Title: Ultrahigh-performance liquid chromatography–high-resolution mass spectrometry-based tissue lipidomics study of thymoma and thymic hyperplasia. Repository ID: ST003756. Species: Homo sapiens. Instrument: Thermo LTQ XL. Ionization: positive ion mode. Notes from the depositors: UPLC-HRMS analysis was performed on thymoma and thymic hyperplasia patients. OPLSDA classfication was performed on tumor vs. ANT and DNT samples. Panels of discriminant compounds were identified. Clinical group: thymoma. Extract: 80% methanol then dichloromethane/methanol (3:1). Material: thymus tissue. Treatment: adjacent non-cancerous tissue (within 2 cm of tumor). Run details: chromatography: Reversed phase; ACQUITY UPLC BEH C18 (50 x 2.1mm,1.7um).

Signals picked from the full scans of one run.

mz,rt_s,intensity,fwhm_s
647.556,925,1.2e4,10
668.652,925,6.1e3,27
992.825,925,3.7e3,12
128.070,925,3.6e3,32
619.524,925,3.5e3,24
109.075,925,3.5e3,55
429.306,925,3.5e3,11
116.143,926,5.6e4,94
761.645,926,7.1e3,22
660.662,926,5.2e3,5
990.811,926,3.1e3,13
684.611,927,3.7e4,15
628.600,927,1.3e4,21
879.742,927,3.6e3,14
713.645,928,1.5e4,13
138.054,928,1.0e4,19
608.631,928,5.5e3,6
774.657,928,4.8e3,30
729.599,928,4.7e3,17
695.537,928,4.4e3,15
648.559,928,4.0e3,10
139.050,929,4.1e3,62
893.717,929,4.0e3,20
969.829,929,3.9e3,32
707.735,929,3.4e3,5
679.705,930,3.0e4,6
874.321,930,1.8e4,9
985.823,930,5.3e3,14
112.050,930,3.9e3,87
610.611,930,3.5e3,21
738.658,931,3.4e4,9
710.627,931,2.2e4,12
602.584,931,6.5e3,14
872.706,932,7.9e3,9
846.692,932,5.1e3,5
837.734,932,3.8e3,51
764.674,934,4.1e4,8
736.642,934,3.0e4,9
196.799,934,8.2e3,7
833.839,934,4.6e3,7
662.679,934,4.5e3,7
109.144,935,7.1e4,5
109.255,935,4.0e4,5
1032.285,935,1.1e4,6
265.195,935,7.8e3,112
981.318,935,6.2e3,5
968.828,935,5.6e3,8
1021.301,935,3.8e3,5
842.704,935,3.5e3,12
1031.285,936,8.0e3,6
911.727,936,5.4e3,10
1036.337,936,4.9e3,5
636.664,936,4.2e3,9
150.112,936,4.0e3,10
198.697,936,3.1e3,18
843.729,937,4.8e4,7
695.700,937,1.4e4,7
817.707,937,1.1e4,12
648.663,937,6.0e3,10
429.290,937,3.8e3,16
916.794,938,6.2e4,33
744.651,938,3.3e4,10
699.593,938,2.7e4,11
790.689,938,2.3e4,16
788.674,938,1.8e4,14
880.756,938,8.2e3,10
909.792,938,7.6e3,16
758.699,938,4.7e3,5
374.361,938,4.3e3,94
825.733,938,3.4e3,25
906.774,939,6.8e4,8
960.820,939,4.2e4,11
762.658,939,1.5e4,16
796.699,939,6.7e3,18
743.615,939,6.3e3,28
632.631,939,5.3e3,9
272.937,939,4.8e3,56
994.841,939,3.9e3,25
560.574,939,3.8e3,8
876.762,939,3.6e3,40
835.718,939,3.2e3,36
218.211,939,3.2e3,39
932.789,940,3.5e4,11
864.762,940,1.5e4,31
830.660,940,1.5e4,7
984.819,940,7.2e3,13
968.824,940,5.5e3,28
986.834,940,3.6e3,10
964.793,940,3.1e3,5
868.720,941,3.5e3,12
814.689,942,1.6e4,8
824.731,942,5.6e3,31
970.840,942,4.9e3,23
842.720,943,2.1e4,7
724.642,943,1.1e4,19
890.779,944,5.4e4,13
760.859,944,6.0e3,7
944.825,945,4.1e4,13
184.169,945,1.7e4,64
865.765,945,7.7e3,38
